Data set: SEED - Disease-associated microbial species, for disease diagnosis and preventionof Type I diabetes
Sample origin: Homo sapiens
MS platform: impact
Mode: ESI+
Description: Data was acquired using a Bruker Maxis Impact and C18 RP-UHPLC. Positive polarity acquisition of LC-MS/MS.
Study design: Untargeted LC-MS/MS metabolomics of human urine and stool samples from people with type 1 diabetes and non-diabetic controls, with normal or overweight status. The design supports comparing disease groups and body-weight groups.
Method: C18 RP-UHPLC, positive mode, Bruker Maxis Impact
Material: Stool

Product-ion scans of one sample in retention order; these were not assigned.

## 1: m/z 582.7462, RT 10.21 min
major:
117.0920	175.1364	313.2021	371.2435	380.2530	389.2558	409.2728	438.2950	438.7998	447.2995	467.3124	496.3367	505.3422
moderate:
331.2134

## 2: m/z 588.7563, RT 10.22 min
major:
380.2545	389.2562	409.2725	438.2937	447.2980	496.3360	505.3411	563.3855
moderate:
117.0928	175.1353	313.2031	371.2434	467.3156	564.3874

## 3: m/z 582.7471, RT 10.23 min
major:
117.0920	175.1357	313.2026	351.2288	380.2528	389.2577	409.2725	438.2938	438.7959	447.2998	467.3148	496.3359	505.3409	580.0593

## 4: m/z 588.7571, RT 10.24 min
major:
117.0924	175.1346	313.2055	331.2141	371.2453	380.2520	389.2561	409.2753	438.2932	447.2969	448.2997	467.3172	505.3391	563.3864

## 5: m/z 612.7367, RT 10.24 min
major:
590.0739	590.4089	590.7430
moderate:
307.3150	591.0770
minor:
308.3029	589.3973	589.7339	591.4121	591.7426	609.4184	609.7591	610.0894	610.4224

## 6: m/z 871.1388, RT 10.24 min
major:
117.0928	157.1059	175.1357	186.1275	226.9557	389.2569	447.2988	505.3406	563.3846	621.4244	679.4681	737.5084	795.5513	853.5986

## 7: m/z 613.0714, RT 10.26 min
major:
590.0739	590.4092	590.7432
moderate:
307.3158	591.0768	591.4147
minor:
226.9555	308.3020	589.4038	589.7332	609.7496	610.0901	610.3705

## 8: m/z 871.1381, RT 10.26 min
major:
117.0928	175.1358	186.1272	226.9548	389.2551	447.2997	505.3415	563.3827	621.4258	679.4708	680.4714	737.5092	795.5519	853.5938

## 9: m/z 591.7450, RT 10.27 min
major:
590.0732
minor:
589.4005	589.7363

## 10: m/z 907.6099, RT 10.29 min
major:
873.6157	874.1166	874.6168
moderate:
875.1208
minor:
226.9539	430.9181	875.6246	876.1233

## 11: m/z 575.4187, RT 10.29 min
major:
575.4221
moderate:
108.0871	447.2923	505.3430	573.3561
minor:
80.9473	87.0460	117.0910	157.1247	158.9658	164.9225	216.9256	337.1108	573.1863

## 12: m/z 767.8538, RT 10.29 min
major:
744.8541	745.1890	745.5228
moderate:
226.9541	745.8595	746.1932
minor:
158.9696	294.9413	362.9301	746.5210	764.2009	764.5316	764.8740	765.2077

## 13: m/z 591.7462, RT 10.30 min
major:
590.0730

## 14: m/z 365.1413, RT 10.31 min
major:
90.9779	158.9663	365.1395
moderate:
226.9538
minor:
129.9889

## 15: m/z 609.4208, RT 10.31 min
major:
590.0736	590.4078	609.4216
moderate:
590.7430	591.0798
minor:
129.9883	200.9537	226.9548	307.3181	590.3351	591.4033	606.4127	607.4113	607.5281

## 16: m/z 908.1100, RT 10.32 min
major:
873.6152	874.1152	874.6177
moderate:
226.9545	875.1219	875.6205
minor:
265.9639	362.9304	430.9212	876.1231	904.1434	904.6359

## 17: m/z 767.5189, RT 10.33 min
major:
744.8568	745.1896	745.5229
moderate:
226.9558	745.8585	746.1949	764.2014	764.5343
minor:
158.9650	362.9299	430.9202	764.8756	765.2100	765.5391

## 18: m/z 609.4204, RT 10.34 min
major:
609.4209
minor:
129.9894	200.9540	226.9510	265.9649	307.3123	389.2578	447.2963	471.3502	505.3373	590.0723	590.4077	590.7410	607.5325

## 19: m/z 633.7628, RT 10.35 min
major:
158.9668	226.9541	609.4219	609.7556	610.0879	633.7623
moderate:
90.9780	590.0754
minor:
362.9296	497.3589	590.4105	608.7579	610.4220	630.6241

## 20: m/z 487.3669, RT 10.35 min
major:
487.3648
moderate:
90.9767	158.9667	226.9548
minor:
80.9484	129.9866	216.9259	485.3505	485.3937

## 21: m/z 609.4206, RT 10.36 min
major:
609.4211
minor:
226.9562	389.2577	447.2966	471.3502	505.3424	563.3848	590.0754	590.4059	590.7477

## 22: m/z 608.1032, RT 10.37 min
major:
129.9894	200.9529	265.9669	380.2500	389.2510	409.2722	438.2947	447.2975	467.3157	471.3452	505.3428	563.3820	590.0692
moderate:
605.4323

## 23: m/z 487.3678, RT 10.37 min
major:
487.3671
moderate:
90.9776	158.9646
minor:
80.9495	129.9923	216.9254	226.9546	284.8142	485.3492

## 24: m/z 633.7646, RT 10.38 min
major:
226.9544	609.4198	609.7553	610.0892	633.7636
moderate:
158.9667	610.4249
minor:
90.9776	345.1904	362.9361	608.7459	609.0839	610.7560	611.0966

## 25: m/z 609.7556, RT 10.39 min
major:
609.7554
minor:
389.2562	409.2752	438.2934	447.2981	505.3401	563.3824

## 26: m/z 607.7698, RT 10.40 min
major:
129.9896	265.9684	380.2524	389.2563	409.2723	409.7783	438.2926	447.2998	467.3160	471.3500	496.3363	505.3397	525.3591	563.3868

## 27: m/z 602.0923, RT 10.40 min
major:
226.9547	351.2290	380.2516	389.2579	409.2740	409.7748	438.2942	438.7959	447.2999	467.3156	496.3368	505.3432	599.4058	599.7368

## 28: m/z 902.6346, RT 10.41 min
major:
902.6362
minor:
117.0910	186.1262	226.9536	362.9321	430.9198	447.2990	505.3393	563.3830	621.4255	679.4686	737.5060	853.5927	874.1202

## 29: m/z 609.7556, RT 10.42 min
major:
609.7553
minor:
389.2558	447.2990	505.3397	563.3826

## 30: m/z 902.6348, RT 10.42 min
major:
902.6357
minor:
117.0931	175.1354	226.9543	233.1773	389.2544	430.9197	447.2974	505.3394	563.3848	621.4229	679.4695	737.5126	795.5510
